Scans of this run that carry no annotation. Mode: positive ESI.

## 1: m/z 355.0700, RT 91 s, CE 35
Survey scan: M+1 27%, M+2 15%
73.0467 67
74.0463 12
74.0501 8
91.0573 91
92.0568 17
92.0606 11
268.9785 17
269.9787 32
285.0099 39
286.0101 100

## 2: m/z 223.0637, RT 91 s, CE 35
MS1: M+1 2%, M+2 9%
73.0467 11
91.0574 7
192.0013 8
208.0325 9
209.0119 16
210.0121 100
211.9913 4

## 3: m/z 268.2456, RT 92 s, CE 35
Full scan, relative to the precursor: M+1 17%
59.0311 23
61.0103 12
73.0467 22
75.0260 24
77.0416 29
91.0573 34
93.0366 27
136.0618 100
227.2191 7
245.2301 20

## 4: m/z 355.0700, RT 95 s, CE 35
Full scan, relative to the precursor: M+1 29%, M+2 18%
73.0468 94
74.0464 16
74.0501 9
91.0574 77
92.0569 14
92.0607 10
268.9786 14
269.9787 32
285.0099 43
286.0102 100

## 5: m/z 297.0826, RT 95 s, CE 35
73.0466 33
91.0572 25
225.0431 26
227.0224 7
229.0015 6
265.0201 23
266.9992 84
281.0513 100
283.0306 87

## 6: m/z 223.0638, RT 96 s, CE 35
73.0467 12
81.0698 5
91.0572 9
105.0335 5
191.0011 5
192.9983 6
198.9722 5
207.0322 9
209.0117 100
211.0086 65

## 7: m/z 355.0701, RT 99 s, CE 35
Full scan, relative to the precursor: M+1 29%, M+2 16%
73.0469 71
74.0464 13
74.0502 8
91.0574 100
92.0570 19
92.0607 13
268.9788 14
269.9789 33
285.0100 37
286.0103 97

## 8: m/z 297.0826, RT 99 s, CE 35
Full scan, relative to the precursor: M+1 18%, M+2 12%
73.0469 31
91.0575 23
225.0433 24
227.0227 4
265.0202 25
266.9995 78
281.0515 100
283.0309 82

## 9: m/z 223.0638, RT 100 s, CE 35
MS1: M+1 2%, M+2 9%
73.0467 11
74.0462 4
91.0571 8
92.0568 4
155.9748 5
192.0002 6
208.0325 12
209.0115 17
210.0116 100

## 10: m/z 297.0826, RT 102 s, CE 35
73.0467 29
91.0572 22
225.0431 25
227.0223 6
265.0201 22
266.9993 75
281.0514 100
283.0306 86

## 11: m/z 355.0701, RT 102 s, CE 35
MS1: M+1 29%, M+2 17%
73.0467 62
74.0462 12
74.0500 8
91.0572 93
92.0568 19
92.0605 12
268.9785 14
269.9788 27
285.0100 38
286.0103 100

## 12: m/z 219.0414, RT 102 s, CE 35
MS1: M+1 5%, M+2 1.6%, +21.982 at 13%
79.0544 4
107.0858 6
109.0408 5
121.1016 8
154.9420 5
162.9970 4
172.9523 5
173.0358 5
203.1438 9
219.0421 100

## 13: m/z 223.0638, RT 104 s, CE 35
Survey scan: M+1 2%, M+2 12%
73.0466 13
75.0436 5
81.0698 5
91.0572 10
169.0346 5
191.0007 7
192.9976 5
207.0321 12
209.0117 100
211.0085 80

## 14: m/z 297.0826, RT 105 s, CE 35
73.0468 29
91.0574 29
225.0434 28
227.0228 7
229.0019 5
265.0203 8
266.9996 82
281.0512 25
283.0309 100
285.0100 4

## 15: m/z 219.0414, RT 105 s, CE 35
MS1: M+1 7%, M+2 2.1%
81.0696 2
93.0699 2
95.0853 2
121.1012 2
135.1168 2
172.9529 1
173.0353 1
186.1248 2
203.1431 3
219.0415 100

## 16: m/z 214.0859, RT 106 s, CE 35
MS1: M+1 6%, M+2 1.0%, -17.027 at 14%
70.0032 24
130.0243 21
131.0306 61
132.0369 100
133.0432 49
141.0150 34
142.0213 33
151.0539 37
160.0318 62
179.0490 21

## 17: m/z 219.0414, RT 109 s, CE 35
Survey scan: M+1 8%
67.0541 4
95.0489 8
97.0071 3
107.0852 6
119.0852 7
121.1012 3
136.9310 4
177.1936 3
203.1431 10
219.0414 100

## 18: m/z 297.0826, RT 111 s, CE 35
73.0468 34
91.0574 27
209.0119 4
225.0433 27
227.0225 6
229.0019 6
265.0203 24
266.9996 88
281.0516 100
283.0309 87

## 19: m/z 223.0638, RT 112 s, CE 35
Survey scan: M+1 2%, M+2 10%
73.0467 12
91.0573 10
95.0854 5
151.0242 5
191.0014 8
192.9980 5
207.0324 13
209.0119 100
211.0089 79
212.9882 4

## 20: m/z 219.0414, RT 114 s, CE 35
59.9359 8
93.0699 10
95.0490 9
105.0450 8
121.1015 14
135.1168 10
154.9416 14
200.9739 16
203.1435 25
219.0418 100

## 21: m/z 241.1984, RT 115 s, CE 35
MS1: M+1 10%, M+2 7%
69.0698 4
75.0261 72
93.0366 100
95.0855 5
115.0574 9
134.9998 10
213.1673 9
225.0435 13
241.1989 41

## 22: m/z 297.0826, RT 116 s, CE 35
73.0469 29
91.0574 23
225.0432 25
227.0224 5
229.0018 5
265.0201 21
266.9994 75
281.0514 100
283.0307 84

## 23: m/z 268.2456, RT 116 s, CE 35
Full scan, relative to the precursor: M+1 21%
59.0311 23
61.0103 11
73.0467 20
75.0260 22
77.0416 30
91.0573 26
93.0366 30
105.0730 11
136.0618 100
245.2299 24

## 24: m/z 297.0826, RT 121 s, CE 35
73.0468 27
91.0574 20
225.0434 23
227.0225 4
229.0019 5
265.0202 22
266.9995 72
281.0515 100
283.0308 84

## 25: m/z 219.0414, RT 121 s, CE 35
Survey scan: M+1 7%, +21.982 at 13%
79.0539 8
81.0697 9
93.0697 10
95.0491 12
103.8744 7
121.1013 13
132.9653 7
191.0816 8
203.1431 19
219.0413 100

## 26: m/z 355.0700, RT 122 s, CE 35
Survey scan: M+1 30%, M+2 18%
73.0467 72
74.0463 12
74.0501 8
91.0573 90
92.0568 20
92.0606 12
268.9785 14
269.9787 31
285.0098 38
286.0101 100

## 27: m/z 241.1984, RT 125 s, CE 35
57.0699 4
75.0260 63
93.0365 100
115.0574 7
134.9997 23
177.9839 6
195.9943 4
213.1671 7
225.0434 15
241.1987 40

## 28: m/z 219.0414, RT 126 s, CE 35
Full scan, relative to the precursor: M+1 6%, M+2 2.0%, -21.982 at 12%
93.0699 2
95.0491 3
95.0852 2
107.0858 2
119.0854 3
121.1014 2
134.9003 2
159.1169 2
203.1428 6
219.0414 100

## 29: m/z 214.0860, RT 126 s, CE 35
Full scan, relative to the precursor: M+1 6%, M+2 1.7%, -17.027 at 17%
70.0033 28
130.0245 23
131.0308 62
132.0370 100
133.0434 46
141.0152 28
142.0215 25
151.0541 46
160.0320 59
179.0491 26

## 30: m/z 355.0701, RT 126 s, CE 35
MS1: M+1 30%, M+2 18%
73.0469 73
74.0464 14
74.0502 8
91.0574 100
92.0570 20
92.0608 14
268.9788 15
269.9790 33
285.0101 38
286.0104 97

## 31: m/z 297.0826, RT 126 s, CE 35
73.0469 28
91.0575 24
225.0434 26
227.0227 7
229.0020 6
265.0201 10
266.9995 81
281.0514 37
283.0309 100

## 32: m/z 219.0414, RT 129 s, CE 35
81.0699 6
91.0543 4
93.0699 5
95.0492 6
105.0698 4
172.9519 8
176.9745 4
203.1435 9
205.0638 4
219.0415 100

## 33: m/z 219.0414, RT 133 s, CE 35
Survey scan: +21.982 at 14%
91.0543 14
93.0698 16
95.0494 21
119.0857 16
121.1014 19
151.9030 15
154.9418 14
172.9525 20
203.1434 38
219.0419 100

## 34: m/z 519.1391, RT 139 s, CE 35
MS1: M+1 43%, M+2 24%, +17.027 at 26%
73.0466 13
91.0571 8
149.0448 28
167.0553 20
281.0514 34
283.0307 11
299.0622 100
344.9770 22
359.0292 11
415.0376 20

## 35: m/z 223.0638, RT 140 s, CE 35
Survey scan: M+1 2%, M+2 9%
73.0467 11
91.0574 9
95.0854 4
191.0012 7
192.9981 6
207.0325 12
209.0120 100
211.0089 67

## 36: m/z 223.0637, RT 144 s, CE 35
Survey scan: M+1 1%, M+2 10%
73.0467 13
74.0464 4
91.0574 11
208.0325 9
209.0118 12
210.0119 100

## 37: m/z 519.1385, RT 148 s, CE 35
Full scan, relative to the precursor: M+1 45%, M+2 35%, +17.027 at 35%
73.0467 11
91.0573 8
149.0449 30
167.0554 21
281.0512 36
283.0307 10
299.0620 100
344.9768 24
359.0291 9
415.0371 23

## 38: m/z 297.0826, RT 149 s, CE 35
73.0468 28
91.0574 24
225.0432 26
227.0226 6
229.0017 5
265.0200 10
266.9993 81
281.0513 35
283.0307 100

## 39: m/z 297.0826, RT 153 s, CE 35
73.0468 21
91.0574 26
225.0432 21
227.0224 5
229.0017 4
265.0198 5
266.9994 66
281.0509 19
283.0307 100

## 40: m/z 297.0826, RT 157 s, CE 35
73.0468 22
91.0574 26
225.0432 24
227.0226 7
229.0019 5
265.0198 6
266.9994 70
281.0512 19
283.0307 100

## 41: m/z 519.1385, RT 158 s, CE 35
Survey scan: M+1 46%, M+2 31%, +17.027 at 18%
73.0466 13
91.0572 8
149.0448 30
167.0553 22
281.0514 34
283.0308 9
299.0621 100
344.9768 22
359.0291 10
415.0377 22

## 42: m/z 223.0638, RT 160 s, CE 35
73.0466 14
91.0572 10
92.0568 5
169.0344 4
191.9999 5
197.9751 5
208.0321 12
209.0114 14
210.0117 100
215.9853 5

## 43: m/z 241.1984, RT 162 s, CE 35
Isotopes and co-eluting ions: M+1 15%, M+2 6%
75.0260 73
81.0698 4
93.0365 100
115.0573 6
118.9427 4
209.0118 4
213.1670 5
222.9845 7
225.0432 15
241.1987 35

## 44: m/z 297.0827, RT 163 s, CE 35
73.0469 29
91.0574 26
225.0432 25
227.0225 6
229.0019 4
265.0202 11
266.9994 82
281.0514 43
283.0308 100

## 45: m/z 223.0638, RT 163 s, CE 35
73.0466 11
91.0572 7
95.0854 4
179.0165 8
191.0009 6
192.9977 6
207.0321 11
209.0116 100
211.0086 75

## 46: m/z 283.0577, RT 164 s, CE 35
56.9648 16
113.9941 12
132.0047 14
159.9996 11
161.0060 12
178.0104 28
179.0167 80
197.0272 36
266.9993 12
268.9785 100

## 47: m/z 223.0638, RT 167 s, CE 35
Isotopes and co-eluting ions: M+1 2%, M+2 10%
73.0467 9
74.0464 5
91.0573 9
92.0569 4
192.0011 8
208.0325 12
209.0120 13
210.0121 100
211.9908 5

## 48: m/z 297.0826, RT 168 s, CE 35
73.0467 30
91.0573 22
225.0431 26
227.0224 5
229.0017 5
265.0201 23
266.9993 77
281.0514 100
283.0306 87

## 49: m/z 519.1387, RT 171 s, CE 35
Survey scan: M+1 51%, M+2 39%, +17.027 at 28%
73.0466 11
91.0572 10
149.0449 28
167.0553 22
281.0513 32
283.0308 10
299.0622 100
344.9769 23
359.0294 9
415.0375 22

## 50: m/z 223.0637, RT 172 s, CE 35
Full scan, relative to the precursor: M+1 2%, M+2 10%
73.0468 13
91.0573 10
191.0014 8
192.9980 5
207.0325 11
209.0117 100
211.0088 69

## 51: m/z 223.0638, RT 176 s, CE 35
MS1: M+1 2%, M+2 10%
73.0467 8
74.0462 4
91.0572 9
92.0568 5
192.0009 7
208.0322 13
209.0117 14
210.0119 100

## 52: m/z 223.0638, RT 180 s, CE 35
73.0466 13
91.0572 8
95.0854 5
191.0011 6
192.9983 5
207.0323 11
209.0119 100
211.0089 79
212.9884 4

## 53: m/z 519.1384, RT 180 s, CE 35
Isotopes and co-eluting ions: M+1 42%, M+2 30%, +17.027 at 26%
73.0467 10
91.0573 10
149.0449 21
167.0554 23
281.0515 13
283.0309 10
299.0623 100
344.9770 16
359.0290 11
415.0377 17

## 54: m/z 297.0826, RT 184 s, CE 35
73.0467 21
91.0573 29
225.0434 23
227.0226 6
229.0019 5
265.0202 6
266.9996 73
281.0514 19
283.0310 100

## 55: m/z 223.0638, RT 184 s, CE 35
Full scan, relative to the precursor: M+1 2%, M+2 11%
73.0467 12
91.0573 9
192.0006 6
208.0327 13
209.0119 13
210.0119 100
211.9911 4

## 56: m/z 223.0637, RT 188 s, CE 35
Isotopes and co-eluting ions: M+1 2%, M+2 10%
73.0467 11
91.0573 9
192.0014 7
208.0325 9
209.0118 13
210.0119 100
211.9911 4

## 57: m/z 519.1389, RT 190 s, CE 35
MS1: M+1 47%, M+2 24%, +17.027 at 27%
73.0466 14
91.0572 10
149.0448 32
167.0554 22
281.0514 34
283.0308 11
299.0622 100
344.9770 24
359.0291 11
415.0374 22

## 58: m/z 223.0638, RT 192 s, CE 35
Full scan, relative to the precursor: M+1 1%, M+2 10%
73.0467 13
91.0574 14
95.0855 5
151.0245 4
169.0348 6
207.0322 13
209.0119 100
211.0089 74

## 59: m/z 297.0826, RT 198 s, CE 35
73.0467 37
91.0573 29
225.0431 29
227.0224 6
229.0017 6
248.9886 5
265.0200 26
266.9993 95
281.0513 100
283.0305 95

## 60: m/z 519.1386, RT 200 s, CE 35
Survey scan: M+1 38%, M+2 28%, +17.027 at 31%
73.0466 9
91.0572 11
149.0448 23
167.0552 29
281.0511 12
283.0306 11
299.0621 100
344.9769 23
359.0291 11
415.0374 21

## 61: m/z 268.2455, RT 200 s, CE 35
59.0310 19
61.0102 9
73.0466 17
75.0260 19
77.0415 24
91.0572 21
93.0365 24
105.0729 7
136.0617 100
245.2299 19

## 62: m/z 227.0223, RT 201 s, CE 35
69.0697 6
81.0697 5
91.0572 4
93.0697 4
95.0853 5
192.9799 4
209.0119 4
211.0078 5
213.0046 4
227.0226 100

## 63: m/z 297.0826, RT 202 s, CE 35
73.0468 30
91.0574 27
225.0433 26
227.0226 8
229.0020 5
265.0200 12
266.9995 80
281.0514 52
283.0308 100

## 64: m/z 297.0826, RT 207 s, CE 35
73.0468 34
91.0574 24
225.0434 25
227.0226 4
229.0020 5
248.9888 4
265.0202 23
266.9996 83
281.0516 100
283.0309 92

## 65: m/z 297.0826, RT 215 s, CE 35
73.0467 28
91.0573 24
225.0434 25
227.0225 5
229.0018 5
265.0202 14
266.9996 74
281.0516 51
283.0310 100

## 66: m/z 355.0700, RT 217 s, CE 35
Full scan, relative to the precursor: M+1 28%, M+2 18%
73.0468 70
74.0464 12
74.0501 8
91.0574 94
92.0569 17
92.0607 12
268.9785 14
269.9788 30
285.0100 40
286.0103 100

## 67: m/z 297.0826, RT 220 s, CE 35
73.0469 28
91.0575 23
225.0435 25
227.0228 6
229.0020 5
265.0203 11
266.9996 77
281.0516 44
283.0310 100

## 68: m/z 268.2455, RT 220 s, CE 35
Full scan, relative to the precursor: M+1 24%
59.0311 17
73.0468 19
75.0261 16
77.0417 22
79.0209 7
91.0574 28
93.0366 25
136.0618 100
227.2196 9
245.2301 20

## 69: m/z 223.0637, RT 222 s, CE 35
73.0468 12
91.0573 7
151.0245 5
191.0013 6
192.9982 5
207.0324 12
209.0118 100
211.0088 77

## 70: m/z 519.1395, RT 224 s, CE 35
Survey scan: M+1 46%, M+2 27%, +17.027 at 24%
73.0466 14
91.0572 11
149.0449 32
167.0552 23
281.0512 35
283.0307 11
299.0621 100
344.9768 25
359.0294 10
415.0373 22

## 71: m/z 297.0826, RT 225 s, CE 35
73.0468 26
91.0574 23
225.0432 25
227.0225 6
229.0017 6
265.0201 12
266.9994 83
281.0514 49
283.0307 100

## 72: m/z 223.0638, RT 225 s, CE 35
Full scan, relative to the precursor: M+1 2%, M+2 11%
73.0468 12
91.0573 7
192.0004 5
208.0324 12
209.0119 13
210.0121 100
211.9912 5

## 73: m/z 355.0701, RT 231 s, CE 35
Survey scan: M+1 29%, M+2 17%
73.0467 76
74.0462 14
74.0500 7
91.0572 98
92.0568 19
92.0605 13
268.9785 15
269.9786 33
285.0100 43
286.0103 100

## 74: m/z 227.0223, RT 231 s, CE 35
55.0541 5
69.0697 9
81.0697 6
93.0366 6
93.0698 4
95.0854 7
209.0117 4
210.9906 5
211.0086 9
227.0225 100

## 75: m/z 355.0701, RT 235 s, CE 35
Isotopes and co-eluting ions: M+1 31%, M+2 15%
73.0466 84
74.0462 15
74.0500 9
91.0572 73
92.0567 14
92.0605 7
268.9784 15
269.9786 31
285.0098 39
286.0100 100

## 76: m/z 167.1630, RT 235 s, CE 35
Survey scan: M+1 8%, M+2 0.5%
61.0918 4
65.0867 4
84.9596 2
109.1099 6
121.1576 49
126.1365 9
149.1526 4
150.1366 4
151.0243 2
167.1632 100

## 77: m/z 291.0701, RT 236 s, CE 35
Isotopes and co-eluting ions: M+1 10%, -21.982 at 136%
159.0278 100
291.0705 11

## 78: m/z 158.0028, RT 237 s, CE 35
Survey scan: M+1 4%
60.9864 6
78.9970 31
97.0076 100
106.9920 52
125.0026 76

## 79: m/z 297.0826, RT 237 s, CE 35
73.0468 31
91.0573 24
225.0435 24
227.0229 6
229.0022 7
265.0203 22
266.9997 79
281.0517 100
283.0310 82

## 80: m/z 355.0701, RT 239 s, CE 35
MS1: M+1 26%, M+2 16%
73.0466 76
74.0462 16
74.0500 10
91.0571 88
92.0567 17
92.0604 11
268.9779 14
269.9781 30
285.0095 43
286.0097 100

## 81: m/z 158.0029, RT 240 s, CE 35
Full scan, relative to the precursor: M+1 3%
60.9863 10
78.9969 57
97.0075 100
106.9918 85
112.0756 4
125.0025 68

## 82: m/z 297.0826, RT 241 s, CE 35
73.0467 35
91.0572 28
95.0854 4
209.0114 5
225.0432 28
227.0221 5
265.0202 27
266.9991 85
281.0511 100
283.0305 93

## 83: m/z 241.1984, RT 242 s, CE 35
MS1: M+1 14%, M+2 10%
75.0260 82
93.0366 100
115.0573 8
213.1671 7
241.1988 43

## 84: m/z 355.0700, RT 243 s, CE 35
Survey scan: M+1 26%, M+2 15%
73.0466 91
74.0462 18
74.0499 13
91.0571 95
92.0567 19
92.0605 16
268.9782 17
269.9783 38
285.0097 41
286.0098 100

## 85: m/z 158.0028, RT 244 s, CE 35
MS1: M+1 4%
60.9864 5
78.9970 30
97.0076 100
106.9920 46
125.0026 72

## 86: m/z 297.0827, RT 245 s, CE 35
73.0466 30
91.0572 20
225.0430 26
227.0218 5
248.9893 5
265.0198 23
266.9992 78
281.0513 100
283.0305 84

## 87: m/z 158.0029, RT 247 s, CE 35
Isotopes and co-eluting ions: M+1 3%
60.9864 9
63.0021 4
78.9969 59
97.0075 100
106.9919 86
112.0756 4
125.0025 66

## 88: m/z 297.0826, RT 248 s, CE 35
73.0467 29
91.0572 24
152.8240 5
225.0432 27
227.0228 4
265.0201 24
266.9993 74
281.0514 99
283.0307 100

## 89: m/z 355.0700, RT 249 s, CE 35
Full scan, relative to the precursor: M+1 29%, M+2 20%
73.0467 78
74.0463 12
91.0573 87
92.0569 24
121.0847 6
267.9991 7
268.9788 12
269.9791 39
285.0101 36
286.0104 100

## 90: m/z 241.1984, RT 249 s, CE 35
75.0260 71
93.0365 100
95.0855 5
115.0572 10
213.1669 6
241.1985 34

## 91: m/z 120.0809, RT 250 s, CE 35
77.0384 10
91.0541 14
92.0574 3
93.0697 9
95.0490 21
103.0541 70
105.0446 7
120.0806 100

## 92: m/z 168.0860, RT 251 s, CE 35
104.0575 4
105.0609 20
121.0842 16
122.0874 100

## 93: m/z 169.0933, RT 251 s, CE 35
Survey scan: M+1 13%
104.0575 19
105.0609 5
106.0642 10
121.0841 100
122.0874 19
123.0907 54

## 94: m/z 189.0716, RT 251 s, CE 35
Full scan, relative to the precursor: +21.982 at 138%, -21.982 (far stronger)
70.0649 60
72.0442 100
87.0440 92
100.0758 39
114.9707 52
116.0705 52
137.9869 48
143.0815 50
165.8881 46
189.0721 81

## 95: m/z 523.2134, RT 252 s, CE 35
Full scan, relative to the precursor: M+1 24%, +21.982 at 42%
121.0840 31
209.0582 33
227.0689 17
312.1090 10
313.1405 11
321.1093 21
339.1196 32
357.1305 28
375.1409 100
523.2128 82

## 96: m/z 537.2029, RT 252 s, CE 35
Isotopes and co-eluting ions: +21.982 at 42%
149.0448 5
179.0573 18
205.0364 12
223.0472 41
241.0579 8
282.0528 4
299.0622 11
300.0625 13
371.1192 100
504.1093 6

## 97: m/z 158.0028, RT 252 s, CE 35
60.9863 6
78.9969 32
97.0074 100
106.9918 51
125.0024 77

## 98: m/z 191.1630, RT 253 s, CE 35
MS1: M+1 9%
65.0867 4
83.0602 19
84.0665 58
104.0575 6
108.0523 3
116.9661 5
132.0525 3
139.9821 4
167.9771 4
191.1632 100

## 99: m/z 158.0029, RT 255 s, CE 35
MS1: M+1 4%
60.9864 5
78.9970 32
97.0076 100
106.9920 47
125.0026 72

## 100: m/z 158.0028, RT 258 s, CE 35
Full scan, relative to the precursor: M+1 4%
60.9863 9
78.9969 57
97.0075 100
106.9918 83
112.0755 5
125.0025 67

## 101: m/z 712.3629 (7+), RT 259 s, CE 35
664.5469 11
709.6487 12
709.9327 10
712.3640 100
813.0815 11
813.2496 12
813.4166 11
813.5832 15
830.9081 14
831.4087 11

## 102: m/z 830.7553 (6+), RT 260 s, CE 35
226.1189 2
240.1345 3
773.3899 2
813.4159 2
818.7461 2
823.4215 4
830.7566 100
955.8206 3
956.4742 3
998.5109 2

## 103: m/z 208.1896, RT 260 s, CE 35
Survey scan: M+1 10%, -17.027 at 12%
71.0603 100
84.9597 30
102.9703 4
121.0842 6
125.9863 5
156.9745 9
174.9852 18
184.9696 29
208.1898 5

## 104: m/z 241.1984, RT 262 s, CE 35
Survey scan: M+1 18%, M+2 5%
75.0260 72
93.0365 100
115.0573 8
213.1680 6
241.1986 38

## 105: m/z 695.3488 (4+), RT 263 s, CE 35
178.2799 6
178.2922 3
199.1803 10
368.1205 4
505.1806 3
628.2599 3
658.5886 3
695.3495 100
851.4108 3
986.4892 3

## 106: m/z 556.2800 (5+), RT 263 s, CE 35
556.2820 63
621.3480 53
621.8492 41
638.8086 21
658.8395 31
662.7759 100
663.2773 73
670.8824 76
671.3840 43
719.3168 21

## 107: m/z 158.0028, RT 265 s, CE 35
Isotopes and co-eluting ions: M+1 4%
60.9865 10
63.0023 4
78.9972 55
97.0078 100
106.9922 84
112.0760 6
125.0029 68
158.0033 4

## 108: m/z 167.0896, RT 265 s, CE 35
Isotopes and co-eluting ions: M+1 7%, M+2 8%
84.9597 22
104.0576 20
121.0842 100

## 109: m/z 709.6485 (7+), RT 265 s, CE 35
655.7507 46
661.5499 48
707.3719 61
707.5148 45
810.4196 64
810.5862 100
810.7531 79
810.9199 77
830.9084 64
831.4100 57

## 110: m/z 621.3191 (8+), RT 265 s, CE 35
618.9446 41
619.0694 40
619.1946 34
619.3192 50
694.6459 25
694.7888 93
694.9312 93
695.0731 78
695.2154 100
695.3581 23

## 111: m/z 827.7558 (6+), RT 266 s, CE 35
213.0872 12
226.1191 21
240.1348 14
773.9018 14
774.1524 11
825.2627 13
827.7681 100
830.9085 23
831.4104 20
936.4839 12

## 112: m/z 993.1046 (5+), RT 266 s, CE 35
213.0876 13
226.1194 25
240.1351 11
244.1299 12
990.1102 11
990.3061 12
990.5140 12
993.1187 100
1148.5941 12
1660.8080 10

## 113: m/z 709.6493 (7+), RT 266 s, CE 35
661.3482 37
707.3672 38
707.5101 45
709.6581 100
810.4174 51
810.5844 64
810.7517 64
810.9186 43
830.9070 43
831.4082 37

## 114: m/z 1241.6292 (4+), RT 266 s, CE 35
213.0874 2
226.1193 4
244.1299 2
1237.1328 2
1241.6348 100
1530.7844 2
1531.1193 4
1531.4529 3
1531.7872 2
1660.8059 2

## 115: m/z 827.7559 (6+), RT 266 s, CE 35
178.2840 11
213.0875 7
226.1194 12
240.1350 10
774.1534 7
824.9241 9
827.7626 100
830.9102 13
831.4097 12
935.9776 7

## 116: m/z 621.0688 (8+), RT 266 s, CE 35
618.9431 41
619.1943 33
619.3182 46
619.4445 35
694.6434 37
694.7866 100
694.9302 68
695.0729 89
695.2162 73
695.3593 39

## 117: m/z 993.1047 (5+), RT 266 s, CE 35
178.2828 13
213.0878 7
226.1196 12
240.1353 5
244.1303 6
989.9126 5
993.1141 100
1148.5959 6
1148.8488 6
1660.8136 5

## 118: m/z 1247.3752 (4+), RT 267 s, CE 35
226.1193 3
1242.6238 2
1242.8763 3
1243.1250 2
1243.3738 2
1247.3802 100
1538.1111 3
1538.4500 3
1538.7847 4
1539.1172 3

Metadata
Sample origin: Homo sapiens
Instrument: Thermo Orbitrap Fusion Lumos Tribrid
Material: pre-infusion CD19 CAR-T cells
Clinical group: leukemia
Method: reversed-phase positive mode
Run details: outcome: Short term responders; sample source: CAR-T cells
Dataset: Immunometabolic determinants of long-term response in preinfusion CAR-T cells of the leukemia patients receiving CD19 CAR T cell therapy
